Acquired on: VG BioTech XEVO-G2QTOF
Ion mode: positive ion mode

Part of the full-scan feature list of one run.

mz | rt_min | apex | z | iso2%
128.951 | 0.12 | 6.7e2 | 1 | -
182.984 | 0.12 | 6.4e2 | - | -
113.964 | 0.14 | 5.2e2 | - | -
182.988 | 0.14 | 6.4e2 | - | -
130.966 | 0.20 | 1.2e3 | - | -
118.943 | 0.27 | 5.9e2 | - | -
113.964 | 0.28 | 5.1e2 | - | -
163.940 | 0.29 | 4.8e2 | - | -
128.950 | 0.30 | 7.6e2 | - | -
182.984 | 0.31 | 6.1e2 | - | -
159.967 | 0.31 | 4.8e2 | - | -
113.963 | 0.32 | 6.2e2 | - | -
182.985 | 0.37 | 6.1e2 | - | -
135.945 | 0.38 | 7.9e2 | - | -
182.986 | 0.45 | 6.6e2 | - | -
163.940 | 0.46 | 4.8e2 | - | -
113.963 | 0.47 | 4.8e2 | - | -
118.943 | 0.52 | 4.6e2 | - | -
182.983 | 0.53 | 5.4e2 | - | -
186.958 | 0.60 | 6.7e2 | - | -
182.984 | 0.65 | 4.7e2 | - | -
128.951 | 0.67 | 6.3e2 | - | -
159.967 | 0.68 | 4.7e2 | - | -
146.165 | 0.70 | 1.3e3 | - | -
641.890 | 0.72 | 1.1e3 | - | -
242.997 | 0.72 | 5.4e2 | - | -
413.919 | 0.73 | 5.3e2 | - | -
298.939 | 0.73 | 6.6e2 | - | -
186.957 | 0.73 | 5.0e2 | - | -
415.875 | 0.73 | 4.6e2 | - | -
612.896 | 0.73 | 8.5e2 | - | -
452.898 | 0.73 | 8.2e2 | - | -
610.885 | 0.73 | 7.7e2 | - | -
316.950 | 0.73 | 5.6e2 | - | -
243.001 | 0.74 | 8.4e2 | - | -
185.958 | 0.74 | 7.4e2 | - | -
413.873 | 0.74 | 6.4e2 | - | -
499.908 | 0.74 | 6.3e2 | - | -
527.908 | 0.74 | 6.2e2 | 1 | -
265.016 | 0.75 | 1.0e3 | - | -
94.045 | 0.75 | 1.1e3 | - | -
644.884 | 0.75 | 7.7e2 | - | -
271.948 | 0.75 | 7.1e2 | - | -
297.941 | 0.75 | 5.5e2 | - | -
386.925 | 0.75 | 1.4e3 | 1 | 12
525.912 | 0.75 | 9.2e2 | - | -
186.959 | 0.75 | 5.0e2 | - | -
527.903 | 0.75 | 9.1e2 | - | -
451.905 | 0.75 | 8.6e2 | - | -
73.532 | 0.76 | 1.6e3 | - | -
612.888 | 0.76 | 1.5e3 | - | -
582.896 | 0.76 | 1.4e3 | - | -
528.902 | 0.76 | 6.1e2 | 1 | -
698.873 | 0.76 | 5.0e2 | 2 | -
115.989 | 0.76 | 1.6e3 | - | -
134.996 | 0.76 | 1.5e3 | - | -
526.903 | 0.76 | 1.5e3 | - | -
498.908 | 0.76 | 1.2e3 | - | -
497.910 | 0.76 | 9.1e2 | - | -
298.943 | 0.76 | 7.8e2 | - | -
423.951 | 0.76 | 5.2e2 | - | -
87.994 | 0.76 | 1.3e3 | - | -
204.970 | 0.76 | 1.3e3 | - | -
107.001 | 0.76 | 8.6e2 | - | -
614.889 | 0.76 | 7.4e2 | - | -
287.960 | 0.76 | 6.8e2 | - | -
754.856 | 0.76 | 5.6e2 | - | -
296.943 | 0.76 | 1.4e3 | - | -
219.985 | 0.76 | 1.3e3 | - | -
354.934 | 0.76 | 1.3e3 | - | -
113.010 | 0.76 | 7.8e2 | - | -
584.894 | 0.76 | 1.3e3 | - | -
611.890 | 0.76 | 9.8e2 | - | -
288.959 | 0.76 | 8.5e2 | 1 | -
468.914 | 0.76 | 6.5e2 | - | -
470.915 | 0.76 | 6.1e2 | - | -
926.835 | 0.76 | 5.6e2 | - | -
697.872 | 0.76 | 4.8e2 | - | -
755.864 | 0.76 | 4.8e2 | 2 | -
496.909 | 0.76 | 1.4e3 | - | -
228.969 | 0.76 | 1.1e3 | - | -
583.896 | 0.76 | 1.1e3 | - | -
869.851 | 0.76 | 9.5e2 | 1 | 39
158.012 | 0.76 | 6.3e2 | - | -
453.903 | 0.76 | 6.0e2 | - | -
411.926 | 0.77 | 1.5e3 | - | -
610.890 | 0.77 | 1.5e3 | - | -
582.891 | 0.77 | 1.4e3 | - | -
88.990 | 0.77 | 1.3e3 | - | -
525.905 | 0.77 | 1.3e3 | - | -
314.953 | 0.77 | 9.8e2 | - | -
613.897 | 0.77 | 9.5e2 | - | -
868.837 | 0.77 | 7.2e2 | - | -
753.854 | 0.77 | 4.9e2 | - | -
582.898 | 0.77 | 1.3e3 | - | -
227.986 | 0.77 | 1.0e3 | - | -
613.890 | 0.77 | 9.2e2 | - | -
644.878 | 0.77 | 8.1e2 | - | -
287.961 | 0.77 | 7.8e2 | - | -
106.004 | 0.77 | 7.6e2 | - | -
754.867 | 0.77 | 7.4e2 | - | -
756.860 | 0.77 | 5.5e2 | - | -
585.898 | 0.77 | 9.1e2 | - | -
355.935 | 0.77 | 8.3e2 | - | -
469.914 | 0.77 | 5.8e2 | - | -
726.872 | 0.77 | 5.5e2 | - | -
116.985 | 0.77 | 1.6e3 | - | -
452.903 | 0.77 | 1.2e3 | - | -
585.891 | 0.77 | 6.8e2 | - | -
315.954 | 0.77 | 5.8e2 | - | -
586.892 | 0.77 | 5.5e2 | 1 | -
272.944 | 0.77 | 5.5e2 | - | -
840.865 | 0.77 | 4.6e2 | - | -
220.982 | 0.77 | 1.5e3 | - | -
450.902 | 0.77 | 1.3e3 | - | -
66.019 | 0.77 | 8.1e2 | - | -
297.944 | 0.77 | 6.5e2 | - | -
82.014 | 0.78 | 1.1e3 | - | -
82.537 | 0.78 | 1.0e3 | - | -
84.960 | 0.78 | 4.7e2 | - | -
498.902 | 0.78 | 8.2e2 | - | -
157.016 | 0.78 | 7.8e2 | - | -
243.999 | 0.78 | 7.5e2 | - | -
356.931 | 0.78 | 7.5e2 | - | -
240.953 | 0.78 | 7.4e2 | - | -
525.915 | 0.78 | 6.8e2 | - | -
586.901 | 0.78 | 6.2e2 | - | -
643.891 | 0.78 | 8.7e2 | - | -
68.979 | 0.78 | 6.4e2 | - | -
337.969 | 0.78 | 5.6e2 | - | -
497.906 | 0.78 | 9.0e2 | - | -
125.986 | 0.78 | 8.0e2 | - | -
525.894 | 0.78 | 4.8e2 | - | -
216.950 | 0.79 | 8.3e2 | - | -
398.903 | 0.79 | 5.8e2 | - | -
239.968 | 0.79 | 5.3e2 | - | -
644.877 | 0.79 | 5.2e2 | - | -
412.927 | 0.79 | 7.9e2 | - | -
234.181 | 0.80 | 8.3e2 | - | -
434.846 | 0.80 | 1.4e3 | 1 | 80
436.872 | 0.80 | 6.1e2 | - | -
406.827 | 0.80 | 1.5e3 | - | -
324.862 | 0.80 | 1.3e3 | - | -
602.772 | 0.80 | 9.3e2 | - | -
336.844 | 0.80 | 7.9e2 | - | -
686.729 | 0.80 | 5.6e2 | - | -
602.783 | 0.81 | 6.3e2 | - | -
604.766 | 0.81 | 5.7e2 | - | -
572.750 | 0.81 | 1.6e3 | 1 | -
940.615 | 0.81 | 5.7e2 | - | -
574.738 | 0.81 | 4.7e2 | - | -
656.711 | 0.81 | 1.6e3 | - | -
574.761 | 0.81 | 6.4e2 | - | -
740.677 | 0.81 | 1.0e3 | - | -
910.588 | 0.81 | 6.0e2 | 1 | 42
742.683 | 0.81 | 4.8e2 | - | -
658.712 | 0.81 | 8.6e2 | - | -
742.670 | 0.81 | 6.5e2 | - | -
992.560 | 0.81 | 4.6e2 | 1 | -
994.559 | 0.82 | 6.4e2 | - | -
1078.512 | 0.82 | 6.1e2 | - | -
824.634 | 0.82 | 6.0e2 | - | -
908.586 | 0.82 | 5.4e2 | 1 | -
459.772 | 0.82 | 4.8e2 | - | -
1046.494 | 0.82 | 4.8e2 | - | -
878.576 | 0.82 | 1.1e3 | - | -
880.577 | 0.82 | 1.0e3 | - | -
794.613 | 0.82 | 9.2e2 | - | -
964.550 | 0.82 | 4.8e2 | 1 | 96
710.654 | 0.82 | 1.5e3 | - | -
796.613 | 0.82 | 1.0e3 | - | -
628.691 | 0.82 | 9.6e2 | - | -
1048.498 | 0.82 | 6.4e2 | - | -
490.781 | 0.82 | 6.3e2 | - | -
1132.455 | 0.82 | 5.9e2 | 1 | -
1050.492 | 0.82 | 5.3e2 | - | -
294.844 | 0.82 | 1.4e3 | - | -
546.727 | 0.82 | 1.2e3 | - | -
964.533 | 0.82 | 7.4e2 | 1 | -
210.883 | 0.82 | 6.6e2 | - | -
376.805 | 0.82 | 6.2e2 | - | -
962.556 | 0.83 | 5.2e2 | 1 | -
1130.447 | 0.83 | 4.8e2 | - | -
464.729 | 0.83 | 1.2e3 | - | -
634.650 | 0.83 | 5.9e2 | - | -
716.621 | 0.83 | 5.5e2 | - | -
293.849 | 0.83 | 5.3e2 | - | -
632.651 | 0.83 | 1.1e3 | - | -
634.641 | 0.83 | 6.9e2 | - | -
548.691 | 0.83 | 6.8e2 | - | -
382.767 | 0.83 | 6.8e2 | - | -
718.612 | 0.83 | 6.4e2 | - | -
466.724 | 0.83 | 5.7e2 | - | -
298.802 | 0.83 | 5.3e2 | - | -
296.803 | 0.83 | 1.4e3 | - | -
702.628 | 0.83 | 5.1e2 | - | -
536.695 | 0.84 | 8.8e2 | - | -
700.631 | 0.84 | 6.1e2 | - | -
618.663 | 0.84 | 5.9e2 | - | -
196.856 | 0.84 | 1.1e3 | - | -
526.667 | 0.84 | 9.6e2 | - | -
438.714 | 0.84 | 5.5e2 | - | -
452.744 | 0.84 | 4.6e2 | - | -
370.734 | 0.84 | 6.3e2 | - | -
198.854 | 0.84 | 6.1e2 | - | -
438.710 | 0.84 | 5.9e2 | - | -
211.084 | 0.84 | 5.3e2 | - | -
440.712 | 0.84 | 8.6e2 | - | -
284.815 | 0.84 | 8.4e2 | - | -
372.731 | 0.84 | 4.9e2 | - | -
270.789 | 0.85 | 1.5e3 | - | -
514.643 | 0.85 | 1.1e3 | - | -
512.643 | 0.85 | 1.1e3 | - | -
516.638 | 0.85 | 8.1e2 | - | -
181.961 | 0.85 | 1.6e3 | - | -
195.978 | 0.85 | 6.0e2 | - | -
504.614 | 0.85 | 5.6e2 | - | -
214.840 | 0.85 | 1.2e3 | - | -
195.976 | 0.85 | 8.8e2 | - | -
262.758 | 0.85 | 1.5e3 | - | -
173.128 | 0.85 | 1.4e3 | - | -
321.844 | 0.85 | 1.2e3 | - | -
260.761 | 0.85 | 1.0e3 | - | -
362.706 | 0.85 | 8.5e2 | - | -
247.912 | 0.85 | 1.3e3 | - | -
334.692 | 0.85 | 9.3e2 | - | -
338.688 | 0.85 | 9.1e2 | - | -
185.032 | 0.85 | 8.9e2 | - | -
486.551 | 0.85 | 7.2e2 | - | -
484.550 | 0.85 | 6.9e2 | - | -
309.058 | 0.85 | 6.0e2 | - | -
360.708 | 0.85 | 5.8e2 | - | -
175.118 | 0.85 | 5.5e2 | - | -
323.842 | 0.85 | 5.5e2 | - | -
558.489 | 0.85 | 5.0e2 | - | -
286.779 | 0.85 | 5.0e2 | - | -
395.778 | 0.85 | 4.6e2 | - | -
383.080 | 0.86 | 9.5e2 | - | -
264.756 | 0.86 | 7.0e2 | - | -
209.957 | 0.86 | 1.2e3 | - | -
261.928 | 0.86 | 1.4e3 | 1 | 20
335.860 | 0.86 | 4.8e2 | - | -
147.076 | 0.87 | 9.7e2 | - | -
109.028 | 0.87 | 1.1e3 | 1 | -
357.029 | 0.87 | 4.9e2 | - | -
223.973 | 0.87 | 1.3e3 | - | -
120.065 | 0.87 | 1.1e3 | - | -
181.070 | 0.87 | 9.8e2 | - | -
174.888 | 0.87 | 8.3e2 | - | -
272.977 | 0.87 | 6.6e2 | - | -
81.033 | 0.87 | 5.2e2 | - | -
174.883 | 0.87 | 4.6e2 | - | -
131.053 | 0.87 | 7.0e2 | - | -
134.044 | 0.88 | 1.1e3 | - | -
335.073 | 0.88 | 5.7e2 | - | -
102.055 | 0.88 | 1.2e3 | 1 | -
184.073 | 0.88 | 4.9e2 | - | -
84.044 | 0.88 | 7.9e2 | - | -
258.143 | 0.88 | 5.1e2 | - | -
159.076 | 0.89 | 1.2e3 | 1 | -
214.059 | 0.89 | 5.2e2 | - | -
169.050 | 0.89 | 6.5e2 | - | -
258.146 | 0.89 | 5.1e2 | - | -
490.173 | 0.89 | 4.9e2 | - | -
247.057 | 0.89 | 9.8e2 | - | -
149.043 | 0.89 | 4.7e2 | - | -
118.086 | 0.89 | 1.5e3 | - | -
285.015 | 0.89 | 5.5e2 | - | -
115.039 | 0.89 | 4.9e2 | - | -
174.894 | 0.90 | 5.7e2 | - | -
383.085 | 0.90 | 7.4e2 | - | -
212.842 | 0.91 | 4.7e2 | - | -
513.121 | 0.92 | 1.5e3 | 1 | -
455.117 | 0.92 | 9.7e2 | - | -
307.043 | 0.92 | 7.0e2 | - | -
517.002 | 0.92 | 5.9e2 | - | -
293.065 | 0.93 | 1.0e3 | - | -
203.048 | 0.93 | 8.3e2 | - | -
217.083 | 0.93 | 7.2e2 | - | -
462.184 | 0.93 | 5.2e2 | - | -
490.179 | 0.93 | 1.1e3 | 1 | -
476.159 | 0.93 | 7.6e2 | - | -
261.037 | 0.93 | 1.5e3 | - | -
325.076 | 0.93 | 5.7e2 | - | -
139.039 | 0.93 | 1.3e3 | - | -
279.047 | 0.93 | 7.8e2 | - | -
396.033 | 0.93 | 7.0e2 | - | -
225.015 | 0.93 | 5.8e2 | - | -
723.193 | 0.93 | 5.7e2 | - | -
111.044 | 0.94 | 1.1e3 | - | -
147.066 | 0.94 | 8.9e2 | - | -
98.984 | 0.94 | 7.5e2 | - | -
187.107 | 0.94 | 7.1e2 | - | -
525.164 | 0.94 | 6.2e2 | 2 | -
247.062 | 0.94 | 5.1e2 | - | -
367.104 | 0.94 | 6.9e2 | - | -
97.028 | 0.94 | 1.5e3 | - | -
287.097 | 0.94 | 9.7e2 | - | -
289.092 | 0.94 | 9.3e2 | - | -
186.076 | 0.94 | 9.2e2 | - | -
367.099 | 0.94 | 6.5e2 | - | -
123.065 | 0.94 | 5.9e2 | - | -
738.154 | 0.94 | 4.7e2 | - | -
157.050 | 0.94 | 1.3e3 | - | -
69.034 | 0.94 | 1.2e3 | - | -
645.169 | 0.94 | 1.1e3 | - | -
272.113 | 0.94 | 1.1e3 | 1 | 21
525.172 | 0.94 | 8.6e2 | - | -
117.055 | 0.94 | 7.6e2 | - | -
426.158 | 0.94 | 6.0e2 | - | -
259.079 | 0.94 | 4.7e2 | - | -
163.060 | 0.95 | 1.4e3 | - | -
153.075 | 0.95 | 1.4e3 | - | -
285.119 | 0.95 | 8.7e2 | - | -
256.082 | 0.95 | 8.1e2 | - | -
1189.434 | 0.95 | 8.0e2 | - | -
175.109 | 0.95 | 4.7e2 | - | -
129.054 | 0.95 | 1.5e3 | - | -
307.089 | 0.95 | 9.3e2 | - | -
705.191 | 0.95 | 6.3e2 | - | -
465.211 | 0.95 | 6.1e2 | - | -
295.102 | 0.95 | 5.4e2 | - | -
174.112 | 0.95 | 1.4e3 | - | -
496.202 | 0.95 | 1.2e3 | - | -
109.028 | 0.95 | 9.6e2 | - | -
354.107 | 0.95 | 7.3e2 | - | -
199.066 | 0.95 | 6.0e2 | - | -
326.116 | 0.95 | 6.0e2 | - | -
101.060 | 0.95 | 5.9e2 | - | -
576.099 | 0.95 | 4.8e2 | - | -
125.042 | 0.95 | 4.7e2 | - | -
204.087 | 0.95 | 1.6e3 | - | -
99.044 | 0.95 | 1.0e3 | - | -
241.070 | 0.95 | 5.5e2 | - | -
307.096 | 0.95 | 1.4e3 | - | -
100.039 | 0.95 | 1.4e3 | - | -
442.156 | 0.95 | 1.2e3 | - | -
645.160 | 0.95 | 9.1e2 | - | -
686.245 | 0.95 | 5.7e2 | - | -
224.113 | 0.95 | 5.6e2 | - | -
1043.381 | 0.95 | 4.9e2 | - | -
343.123 | 0.95 | 1.2e3 | - | -
287.081 | 0.95 | 6.6e2 | - | -
137.080 | 0.96 | 7.7e2 | - | -
307.077 | 0.96 | 7.6e2 | - | -
172.097 | 0.96 | 5.8e2 | - | -
181.052 | 0.96 | 4.6e2 | - | -
165.075 | 0.96 | 4.6e2 | - | -
523.182 | 0.96 | 1.0e3 | - | -
115.039 | 0.96 | 8.9e2 | - | -
382.170 | 0.96 | 6.9e2 | - | -
256.077 | 0.96 | 5.3e2 | - | -
365.085 | 0.96 | 5.0e2 | - | -
352.072 | 0.96 | 4.8e2 | - | -
154.087 | 0.96 | 4.7e2 | - | -
344.131 | 0.96 | 4.7e2 | - | -
215.139 | 0.96 | 1.1e3 | - | -
226.072 | 0.96 | 1.0e3 | - | -
174.075 | 0.96 | 8.3e2 | - | -
345.131 | 0.96 | 7.2e2 | - | -
271.083 | 0.96 | 5.1e2 | - | -
805.181 | 0.96 | 4.9e2 | - | -
273.084 | 0.96 | 4.8e2 | - | -
396.035 | 0.96 | 7.4e2 | - | -
111.046 | 0.96 | 7.0e2 | - | -
263.096 | 0.96 | 6.3e2 | - | -
259.084 | 0.96 | 4.8e2 | - | -
199.063 | 0.96 | 4.7e2 | - | -
256.081 | 0.96 | 6.6e2 | - | -
102.055 | 0.97 | 7.0e2 | - | -
130.046 | 0.97 | 5.4e2 | - | -
232.153 | 0.97 | 6.8e2 | - | -
241.075 | 0.97 | 6.5e2 | - | -
302.065 | 0.97 | 8.4e2 | - | -
275.993 | 0.97 | 7.0e2 | - | -
354.109 | 0.97 | 5.4e2 | - | -
460.202 | 0.97 | 1.6e3 | - | -
307.098 | 0.97 | 1.1e3 | - | -
310.088 | 0.97 | 1.1e3 | - | -
162.022 | 0.97 | 6.3e2 | - | -
256.085 | 0.97 | 5.7e2 | - | -
241.155 | 0.97 | 1.1e3 | - | -
396.032 | 0.98 | 5.2e2 | - | -
130.050 | 0.98 | 9.3e2 | - | -
286.095 | 0.98 | 7.2e2 | - | -
160.108 | 0.98 | 9.4e2 | - | -
256.130 | 0.98 | 7.3e2 | - | -
277.032 | 0.98 | 5.6e2 | - | -
352.136 | 0.98 | 4.7e2 | - | -
124.039 | 0.98 | 1.1e3 | - | -
72.081 | 0.99 | 6.8e2 | - | -
233.058 | 0.99 | 6.7e2 | - | -
174.078 | 0.99 | 6.6e2 | - | -
344.093 | 0.99 | 4.7e2 | - | -
189.039 | 0.99 | 5.9e2 | - | -
664.116 | 0.99 | 5.8e2 | - | -
307.090 | 1.00 | 1.2e3 | - | -
543.125 | 1.00 | 4.6e2 | - | -
664.126 | 1.00 | 4.6e2 | - | -
307.097 | 1.00 | 4.6e2 | - | -
